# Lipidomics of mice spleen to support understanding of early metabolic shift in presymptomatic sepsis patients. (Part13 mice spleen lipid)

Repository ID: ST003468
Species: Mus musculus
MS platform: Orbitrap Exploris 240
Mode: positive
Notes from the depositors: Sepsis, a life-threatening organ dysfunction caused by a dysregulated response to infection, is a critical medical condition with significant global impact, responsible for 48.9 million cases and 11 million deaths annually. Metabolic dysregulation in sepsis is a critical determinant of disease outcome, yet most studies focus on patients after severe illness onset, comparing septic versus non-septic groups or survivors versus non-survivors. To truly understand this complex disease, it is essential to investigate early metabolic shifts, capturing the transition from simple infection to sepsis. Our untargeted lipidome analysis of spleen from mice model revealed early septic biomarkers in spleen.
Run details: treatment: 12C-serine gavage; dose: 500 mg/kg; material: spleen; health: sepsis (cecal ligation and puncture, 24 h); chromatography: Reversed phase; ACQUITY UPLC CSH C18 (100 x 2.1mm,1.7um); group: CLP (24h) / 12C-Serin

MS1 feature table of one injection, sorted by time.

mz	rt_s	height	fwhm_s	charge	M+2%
914.529	457	8.8e5	9	-	-
917.544	457	6.6e5	6	-	-
942.528	457	5.8e5	11	-	-
1159.834	457	5.0e5	3	-	-
878.520	457	4.9e5	7	1	-
1207.836	457	4.1e5	6	-	-
839.513	457	3.5e5	6	1	-
842.522	458	1.6e6	10	1	-
777.539	458	1.3e6	7	2	-
781.055	458	1.3e6	6	-	-
1148.337	458	6.4e5	7	2	-
1156.323	458	5.9e5	7	2	-
802.246	458	3.4e5	7	-	-
297.082	458	2.2e5	17	-	-
910.511	459	7.4e5	10	-	-
821.281	459	6.2e5	5	1	-
826.543	459	3.3e5	5	-	-
670.156	459	1.3e6	6	-	-
671.153	459	1.3e6	6	1	-
799.531	459	4.0e5	8	-	-
827.545	459	3.3e5	3	-	-
832.493	459	3.1e5	5	-	-
463.742	459	2.8e5	7	-	-
222.113	459	2.5e5	24	-	-
686.180	459	2.3e5	6	-	-
818.278	460	2.0e6	7	1	47
797.161	460	1.2e6	6	1	69
865.531	460	6.3e5	10	-	-
816.621	460	5.3e5	12	-	-
811.541	460	5.0e5	7	2	-
801.156	460	2.8e5	3	-	-
570.457	460	2.1e5	18	-	-
781.187	461	1.4e6	6	1	53
833.294	461	2.7e5	6	-	-
746.193	461	4.3e5	5	-	-
744.258	461	3.9e5	8	-	-
746.256	461	3.4e5	5	-	-
804.551	461	2.1e5	5	-	-
690.507	462	1.1e6	10	1	17
745.258	462	3.3e5	7	-	-
